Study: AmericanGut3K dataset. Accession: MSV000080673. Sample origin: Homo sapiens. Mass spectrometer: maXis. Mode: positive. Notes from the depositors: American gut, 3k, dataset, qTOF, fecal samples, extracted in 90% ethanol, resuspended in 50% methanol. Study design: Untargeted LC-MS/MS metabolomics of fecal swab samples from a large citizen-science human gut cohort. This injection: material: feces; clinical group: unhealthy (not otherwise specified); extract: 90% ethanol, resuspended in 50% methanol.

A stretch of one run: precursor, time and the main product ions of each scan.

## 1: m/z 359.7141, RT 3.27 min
strong (>30%): 89.0583 133.0846 144.0766 166.0903 188.1024 351.1987
medium (5-30%): 177.1122 207.0535 210.1144 232.1293 254.1427 337.1682 351.7083 352.1978

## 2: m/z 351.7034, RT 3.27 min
strong (>30%): 89.0588 133.0857 144.0767 166.0904 177.1114 188.1043
medium (5-30%): 90.0605 134.0880 167.0909 175.0939 178.1163 193.0654 210.1218 221.1414

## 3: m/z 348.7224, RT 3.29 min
strong (>30%): 89.0581 133.0838 177.1128
medium (5-30%): 90.0632 124.0799 144.0767 155.0994 166.0863 178.1174 199.1248 221.1430 222.1390 232.1330 340.7147

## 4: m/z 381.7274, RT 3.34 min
strong (>30%): 89.0592 133.0848 144.0771 166.0890 188.1017 373.2149
medium (5-30%): 177.1110 210.1168 221.1409 232.1305 254.1427 362.2230 362.7243 373.7160

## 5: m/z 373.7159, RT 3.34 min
strong (>30%): 89.0588 133.0842 144.0760 166.0906 177.1099
medium (5-30%): 90.0618 134.0881 178.1152 188.1037 210.1158 221.1371 232.1281 233.1562 349.0079

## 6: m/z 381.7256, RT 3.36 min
strong (>30%): 89.0588 133.0853 166.0886 188.1031 210.1191 232.1314 373.2146
medium (5-30%): 144.0780 177.1120 178.1103 221.1402 254.1423 362.7282 373.7156

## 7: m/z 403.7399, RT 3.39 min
strong (>30%): 89.0592 133.0844 144.0761 166.0898 177.1107 188.1022 210.1157 232.1284 395.2267
medium (5-30%): 221.1379 254.1420 384.2363 384.7373 395.7284

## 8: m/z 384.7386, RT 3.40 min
strong (>30%): 89.0588 133.0847 177.1133
medium (5-30%): 80.0537 102.0658 124.0802 146.0939 155.0988 164.1063 168.1060 178.1117 199.1253 221.1355 265.1633

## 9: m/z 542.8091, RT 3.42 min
strong (>30%): 89.0581 133.0836 177.1111 349.1917 437.2244 534.2919 534.8005
medium (5-30%): 131.0694 209.0991 277.0959 287.1477 524.3273 531.8124 541.2524

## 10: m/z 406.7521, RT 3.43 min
strong (>30%): 89.0586 133.0854 155.0985 177.1121
medium (5-30%): 80.0539 87.0423 102.0660 124.0787 131.0686 134.0878 168.1073 178.1167 199.1195 221.1371

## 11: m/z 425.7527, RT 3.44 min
strong (>30%): 89.0587 133.0852 166.0894 177.1106 188.1036 210.1154 232.1290 417.2417 417.7408
medium (5-30%): 144.0764 221.1383 254.1428 406.2511 406.7555

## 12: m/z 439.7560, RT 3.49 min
strong (>30%): 89.0592 133.0855 166.0903 177.1114
medium (5-30%): 102.0675 134.0889 144.0749 155.1007 175.0950 188.1057 210.1159 221.1344 232.1278 254.1436

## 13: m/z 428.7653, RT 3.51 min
strong (>30%): 89.0584 133.0849 155.0987 177.1115 199.1254
medium (5-30%): 80.0542 87.0422 102.0678 111.0723 124.0788 146.0972 166.0895 221.1393 243.1497

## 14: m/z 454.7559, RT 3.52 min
strong (>30%): 177.1130 453.1721
medium (5-30%): 89.0574 103.0372 124.0784 133.0858 144.0778 155.0961 173.0803 188.1023 199.1302 210.1134 217.1032 446.2420

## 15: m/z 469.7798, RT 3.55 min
strong (>30%): 89.0579 133.0845 144.0775 177.1125 450.2788 461.2688 461.7723
medium (5-30%): 109.1007 127.1105 166.0915 210.1151 221.1382 243.1512 458.7923

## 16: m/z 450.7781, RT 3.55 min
strong (>30%): 89.0591 133.0852 177.1121
medium (5-30%): 80.0539 102.0675 124.0833 146.0936 155.0374 155.0980 168.1064 199.1243 221.1374 239.1454 243.1517

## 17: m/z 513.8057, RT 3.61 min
strong (>30%): 89.0589 133.0848 177.1108 188.1019 210.1167 221.1378 232.1300 505.2956 505.7928 513.8052
medium (5-30%): 166.0905 254.1412 298.1659 502.8139

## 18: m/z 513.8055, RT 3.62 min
strong (>30%): 89.0588 133.0854 166.0903 177.1112 188.1033 232.1282 505.2927 505.7953 513.8022
medium (5-30%): 210.1169 254.1424 276.1558 502.8127 503.3155

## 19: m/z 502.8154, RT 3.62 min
strong (>30%): 89.0590 133.0855 177.1114 221.1375
medium (5-30%): 102.0666 144.0743 155.0994 166.0906 188.1037 199.1283 210.1177 232.1310 265.1668 501.2616

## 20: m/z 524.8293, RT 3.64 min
strong (>30%): 89.0592 133.0855 177.1120
medium (5-30%): 87.0424 144.0763 155.0985 166.0906 188.1035 199.1250 210.1186 221.1386 243.1514 523.2712 524.8307

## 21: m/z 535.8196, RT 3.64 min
strong (>30%): 89.0587 133.0853 177.1120 210.1161 524.8308 525.3333 527.3053 527.8073 535.8151
medium (5-30%): 144.0738 166.0899 188.1044 232.1286 254.1440

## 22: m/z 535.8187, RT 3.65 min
strong (>30%): 89.0588 133.0848 177.1110 188.1031 193.0483 524.8306 527.3107 527.8121 535.8148
medium (5-30%): 144.0747 166.0894 210.1157 232.1312 519.2424

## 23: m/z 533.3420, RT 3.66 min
strong (>30%): 89.0583 133.0851 177.1118 193.0495 524.8261 527.3062
medium (5-30%): 166.0907 188.1045 221.1385 232.1315 276.1560 516.3201 525.3300 527.8082

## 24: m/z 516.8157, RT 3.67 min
strong (>30%): 89.0585 133.0847 177.1114
medium (5-30%): 80.0527 124.0787 134.0868 146.0994 155.0988 190.1214 193.0488 199.1273 221.1390 243.1509 265.1660

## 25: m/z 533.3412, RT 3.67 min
strong (>30%): 89.0592 133.0842 177.1126 193.0482 527.3139
medium (5-30%): 103.0373 144.0765 188.1005 221.1416 232.1300 519.2413 524.8282 525.3255 525.8318

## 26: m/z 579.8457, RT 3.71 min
strong (>30%): 89.0591 133.0857 177.1105 193.0495 568.8549 571.3338 571.8336 579.8458
medium (5-30%): 188.1029 254.1427 276.1580 563.2706 569.3522 577.8679

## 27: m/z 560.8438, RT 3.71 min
strong (>30%): 89.0586 133.0856 177.1124
medium (5-30%): 80.0531 87.0423 102.0668 134.0886 146.0938 155.0984 199.1264 221.1375 237.0753 243.1513 265.1649

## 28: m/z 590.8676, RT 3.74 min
strong (>30%): 89.0588 133.0854 177.1113 589.3154
medium (5-30%): 87.0426 166.0907 188.1038 210.1135 221.1382 232.1294 243.1519 254.1407 265.1653 590.8726

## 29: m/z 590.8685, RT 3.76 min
strong (>30%): 89.0592 133.0855 177.1105 221.1378
medium (5-30%): 144.0775 166.0903 188.1036 199.1266 210.1142 243.1508 254.1419 265.1633 589.3125 590.8665

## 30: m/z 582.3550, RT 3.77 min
strong (>30%): 89.0587 133.0856 155.0989 177.1126 199.1255 221.1388
medium (5-30%): 80.0528 87.0417 102.0672 117.0892 124.0811 178.1165 243.1485 265.1652

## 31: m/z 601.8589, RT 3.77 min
strong (>30%): 89.0586 133.0849 177.1113 221.1404 601.8604
medium (5-30%): 87.0415 124.0792 155.1011 199.1244 243.1533 265.1646 593.3416 594.3451 599.8806

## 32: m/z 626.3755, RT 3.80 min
strong (>30%): 89.0592 133.0849 177.1113 623.0316
medium (5-30%): 155.0986 199.1265 221.1406 243.1497 265.1648 541.0088 615.8616 623.8721 624.0338 624.3741

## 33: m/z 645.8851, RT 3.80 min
strong (>30%): 89.0586 133.0855 637.3726 643.4092 645.8865
medium (5-30%): 144.0766 166.0903 177.1114 221.1378 276.1599 634.8929 635.3985 637.8740 643.9145

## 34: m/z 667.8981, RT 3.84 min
strong (>30%): 89.0590 133.0857 665.4196 667.8988
medium (5-30%): 87.0418 144.0768 177.1115 193.0448 221.1364 656.9094 657.4133 659.3874 659.8942 665.9186

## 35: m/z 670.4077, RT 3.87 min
strong (>30%): 89.0591 133.0852 177.1113 199.1247 221.1396 265.1640
medium (5-30%): 124.0812 131.0689 178.1142 243.1514 309.1877 659.3802 667.8968 668.3970

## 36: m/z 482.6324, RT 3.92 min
strong (>30%): 89.0591 133.0850 155.0984 177.1124
medium (5-30%): 80.0540 87.0448 102.0659 124.0800 144.0765 166.0893 188.1007 199.1253 210.1175 221.1388

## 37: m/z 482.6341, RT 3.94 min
strong (>30%): 89.0584 133.0853 177.1125 221.1369
medium (5-30%): 102.0675 124.0799 144.0772 146.0933 155.0984 188.1025 199.1263 232.1284 243.1518 265.1643

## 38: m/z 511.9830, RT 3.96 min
strong (>30%): 89.0589 133.0847 177.1120 188.1039
medium (5-30%): 80.0539 102.0670 124.0804 144.0770 146.0932 155.0984 166.0897 199.1247 210.1174 221.1382

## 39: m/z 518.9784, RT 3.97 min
strong (>30%): 89.0587 133.0851 177.1119
medium (5-30%): 80.0540 124.0808 144.0777 155.0994 166.0894 188.1015 199.1271 210.1163 221.1378 232.1279 276.1549

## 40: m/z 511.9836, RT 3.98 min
strong (>30%): 89.0577 133.0855 177.1111
medium (5-30%): 80.0547 134.0865 144.0764 146.0915 155.0991 166.0918 188.1029 199.1274 210.1159 221.1375 243.1509

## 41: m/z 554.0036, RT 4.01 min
strong (>30%): 89.0590 133.0856 177.1118
medium (5-30%): 80.0544 102.0678 124.0796 144.0764 155.0984 166.0875 188.1030 199.1241 210.1171 221.1375 254.1414

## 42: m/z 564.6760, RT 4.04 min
strong (>30%): 89.0588 133.0851 155.0988 177.1115 221.1368
medium (5-30%): 80.0534 87.0424 102.0673 124.0806 146.0930 166.0900 188.1027 199.1250 243.1506

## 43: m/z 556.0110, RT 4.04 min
strong (>30%): 89.0585 133.0853 166.0910 177.1115 221.1373
medium (5-30%): 80.0531 102.0672 124.0808 144.0763 146.0934 155.0985 188.1044 199.1252 243.1522

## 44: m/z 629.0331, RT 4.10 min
strong (>30%): 89.0587 133.0846 144.0768 177.1121 210.1168 221.1375 629.0316
medium (5-30%): 188.1023 232.1288 254.1426 621.7149 622.0377 623.3582 627.3849

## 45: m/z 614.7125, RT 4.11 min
strong (>30%): 89.0583 133.0853 177.1124 221.1376
medium (5-30%): 87.0441 124.0817 144.0777 155.0985 166.0909 188.1035 199.1239 232.1297 243.1522 254.1421

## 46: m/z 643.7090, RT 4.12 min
strong (>30%): 89.0592 133.0852 177.1117 643.7101
medium (5-30%): 144.0768 166.0897 188.1028 210.1167 221.1371 276.1582 636.7166 638.0380 638.3694 642.0494

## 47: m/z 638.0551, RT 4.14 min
strong (>30%): 89.0587 133.0853 155.0992 177.1117 199.1248 221.1380
medium (5-30%): 87.0416 102.0661 117.0904 124.0797 146.0940 168.1066 243.1517 265.1640

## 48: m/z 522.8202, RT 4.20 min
strong (>30%): 89.0587 102.0667 124.0801 133.0856 177.1118
medium (5-30%): 80.0532 87.0426 146.0936 155.0988 166.0889 168.1067 199.1246 210.1152 221.1381

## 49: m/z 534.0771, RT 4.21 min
strong (>30%): 89.0589 102.0669 124.0804 133.0852 155.0986 177.1119
medium (5-30%): 80.0540 87.0423 117.0898 144.0770 146.0930 168.1065 199.1255 221.1389

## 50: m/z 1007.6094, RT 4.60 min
strong (>30%): 89.0589 133.0852 177.1113
medium (5-30%): 87.0425 102.0675 117.0901 124.0801 146.0938 221.1384 1004.8439 1005.1048 1005.3519 1005.8479 1006.0917

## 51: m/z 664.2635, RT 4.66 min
strong (>30%): 89.0589 124.0800 133.0852 146.0935 177.1118 221.1381
medium (5-30%): 80.0540 87.0426 102.0666 117.0900 155.0994 168.1068 199.1246 265.1643

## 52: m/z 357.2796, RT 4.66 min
strong (>30%): 357.2791
medium (5-30%): 133.1060 147.1132 149.1371 159.1161 163.1471 165.1377 177.1286 195.1336 207.1421 215.1763 217.1915 235.1288 339.2695

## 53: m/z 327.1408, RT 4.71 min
strong (>30%): 327.1378
medium (5-30%): 115.0756 141.0870 177.0238 177.1125 178.0179 220.1762 281.1380 282.9841 293.2039 303.1456 307.1952 310.1689 314.0356

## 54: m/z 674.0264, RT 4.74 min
strong (>30%): 89.0589 102.0672 124.0802 133.0855 146.0921 155.0992 168.1062 177.1116
medium (5-30%): 80.0539 87.0417 188.1039 190.1191 199.1257 221.1379

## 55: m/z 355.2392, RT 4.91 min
strong (>30%): 79.0535 86.0965 117.0636 163.1085 175.1405 195.0755 219.0883 233.0648 279.9128 319.9809 321.0097 332.2991 337.2063 339.2668

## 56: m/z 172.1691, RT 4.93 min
strong (>30%): 172.1707
medium (5-30%): 83.0838 84.9599 88.0758 131.9334 140.9543 148.9735 149.9418
weak (<5%): 150.0137

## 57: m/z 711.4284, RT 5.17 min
strong (>30%): 413.2679
medium (5-30%): 89.0592 133.0887 177.1136 414.2687 431.2777 709.4008
weak (<5%): 219.1232 249.1084 391.1404 415.2698 420.2039 473.2098 633.9395

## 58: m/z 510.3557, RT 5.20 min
strong (>30%): 510.3569
medium (5-30%): 117.0902 121.0699 122.0669 133.0859 138.0936 139.0945 243.1820 256.2106 364.0440 367.1753 449.2246 451.2269 490.0769

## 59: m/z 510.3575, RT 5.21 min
strong (>30%): 510.3549
medium (5-30%): 80.9468 95.0464 119.0904 121.0637 122.0676 163.1117 239.1109 265.8058 337.2577 444.2707 458.9424 477.7491 492.3557

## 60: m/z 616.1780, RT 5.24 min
strong (>30%): 89.0589 133.0835 210.9162 212.9183 245.9363 247.9324 287.9437 290.9287 475.9954 498.1528 539.9982 557.1636 616.1723
medium (5-30%): 267.9412
